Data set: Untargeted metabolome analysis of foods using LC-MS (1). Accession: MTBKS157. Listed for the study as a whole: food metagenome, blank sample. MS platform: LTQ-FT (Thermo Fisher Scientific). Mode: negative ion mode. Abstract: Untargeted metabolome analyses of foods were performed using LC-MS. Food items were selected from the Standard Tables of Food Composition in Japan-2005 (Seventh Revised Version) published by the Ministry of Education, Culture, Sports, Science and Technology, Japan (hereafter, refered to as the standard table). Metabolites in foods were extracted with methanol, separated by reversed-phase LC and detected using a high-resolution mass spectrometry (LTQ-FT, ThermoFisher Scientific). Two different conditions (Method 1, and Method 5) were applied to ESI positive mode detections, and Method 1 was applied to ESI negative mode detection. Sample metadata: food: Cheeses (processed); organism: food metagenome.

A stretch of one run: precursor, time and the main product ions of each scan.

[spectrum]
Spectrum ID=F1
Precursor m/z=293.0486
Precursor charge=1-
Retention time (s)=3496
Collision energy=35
M/Z | intensity
213.0999 | 1.000
214.1883 | 0.050
229.1657 | 0.054

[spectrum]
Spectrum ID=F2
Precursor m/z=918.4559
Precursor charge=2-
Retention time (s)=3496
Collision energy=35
M/Z | intensity
374.3684 | 0.098
599.1785 | 0.032
602.3572 | 0.034
654.4627 | 0.086
694.6630 | 0.046
703.5493 | 0.586
704.1716 | 1.000
704.9947 | 0.074
752.5658 | 0.037
761.3081 | 0.082
780.9313 | 0.052
795.2962 | 0.091
796.1504 | 0.060
836.5736 | 0.029
887.8646 | 0.048
888.5376 | 0.112
897.3019 | 0.056
900.9586 | 0.036
909.9372 | 0.150
910.6802 | 0.037
1031.9592 | 0.033
1323.4639 | 0.030
1444.5007 | 0.033
1445.7689 | 0.108
1446.9178 | 0.039
1461.6481 | 0.047
1462.7540 | 0.101
1691.3860 | 0.043

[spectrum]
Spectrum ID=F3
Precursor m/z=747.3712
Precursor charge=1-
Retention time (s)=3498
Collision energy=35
M/Z | intensity
235.1418 | 0.038
316.2665 | 0.022
406.2845 | 0.076
407.2194 | 0.055
413.2908 | 0.038
414.2830 | 0.047
415.3021 | 0.144
416.3416 | 0.163
417.3759 | 0.028
534.4274 | 0.042
589.3271 | 0.037
615.3603 | 0.078
616.5170 | 0.037
632.4280 | 0.188
633.3823 | 1.000
634.4793 | 0.308
704.5901 | 0.024

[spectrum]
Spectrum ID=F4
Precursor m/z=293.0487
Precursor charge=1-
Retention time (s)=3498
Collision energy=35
M/Z | intensity
213.0718 | 1.000
214.1809 | 0.042
229.1268 | 0.046

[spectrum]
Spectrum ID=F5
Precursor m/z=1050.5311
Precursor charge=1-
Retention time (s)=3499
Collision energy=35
M/Z | intensity
357.2059 | 0.044
374.0828 | 0.220
489.4513 | 0.025
656.4422 | 0.027
674.4520 | 0.190
675.3710 | 0.095
693.4288 | 0.023
715.4459 | 0.022
733.0034 | 0.045
733.6389 | 0.081
768.7876 | 0.020
773.6093 | 0.039
786.3752 | 0.024
790.5864 | 0.028
841.5276 | 0.050
885.6305 | 0.159
918.5742 | 0.162
936.4607 | 0.031
966.2871 | 0.166
988.4708 | 0.205
1002.6550 | 0.022
1006.7544 | 0.029
1009.6880 | 0.028
1015.3800 | 0.035
1028.2166 | 0.124
1032.4854 | 1.000
1033.3550 | 0.101

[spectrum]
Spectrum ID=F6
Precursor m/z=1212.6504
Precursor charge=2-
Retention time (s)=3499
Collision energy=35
M/Z | intensity
1160.6229 | 0.036
1172.9037 | 1.000
1173.8967 | 0.020
1194.8289 | 0.101

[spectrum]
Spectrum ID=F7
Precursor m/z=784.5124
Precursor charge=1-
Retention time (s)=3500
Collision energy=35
M/Z | intensity
415.2809 | 0.061
417.2100 | 0.118
419.2524 | 0.027
435.2859 | 0.037
697.4245 | 1.000
744.0291 | 0.037
744.7042 | 0.047

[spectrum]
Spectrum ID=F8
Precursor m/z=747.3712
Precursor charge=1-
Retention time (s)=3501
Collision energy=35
M/Z | intensity
235.1710 | 0.035
314.2195 | 0.022
406.1901 | 0.060
407.3877 | 0.057
414.2117 | 0.050
415.3123 | 0.156
416.3809 | 0.155
417.3902 | 0.027
533.4100 | 0.023
534.4703 | 0.032
589.5834 | 0.044
590.5611 | 0.021
614.6631 | 0.034
615.4299 | 0.086
616.3483 | 0.051
632.4747 | 0.206
633.4672 | 1.000
634.4423 | 0.387
704.6049 | 0.022

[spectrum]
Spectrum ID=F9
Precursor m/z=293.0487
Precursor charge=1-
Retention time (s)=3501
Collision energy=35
M/Z | intensity
213.0604 | 1.000
214.0698 | 0.053
229.1440 | 0.059

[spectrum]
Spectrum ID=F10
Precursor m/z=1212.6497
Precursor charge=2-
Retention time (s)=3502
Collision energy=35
M/Z | intensity
1160.9614 | 0.051
1172.8859 | 1.000
1194.8530 | 0.068

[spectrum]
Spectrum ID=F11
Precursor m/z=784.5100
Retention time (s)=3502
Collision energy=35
M/Z | intensity
279.3268 | 0.060
281.1826 | 0.065
415.3556 | 0.049
417.2905 | 0.182
419.3848 | 0.023
435.2724 | 0.055
697.4995 | 1.000
736.0198 | 0.024
744.2654 | 0.050

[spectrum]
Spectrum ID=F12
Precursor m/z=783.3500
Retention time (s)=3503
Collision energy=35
M/Z | intensity
277.0677 | 0.182
278.9963 | 0.034
281.2134 | 0.116
328.0914 | 0.037
391.0771 | 0.105
414.0381 | 0.107
415.0274 | 0.094
433.1753 | 0.027
452.0700 | 0.094
590.8671 | 0.039
678.9336 | 0.105
684.2513 | 0.068
686.9861 | 0.434
695.6459 | 0.289
696.5934 | 0.063
699.6290 | 0.091
703.2183 | 0.152
720.7995 | 0.058
721.6696 | 0.050
728.5511 | 0.033
739.3093 | 0.251
742.6728 | 1.000
743.7337 | 0.408
747.2172 | 0.206
752.3133 | 0.314
764.5545 | 0.124
765.6355 | 0.103
773.5585 | 0.388
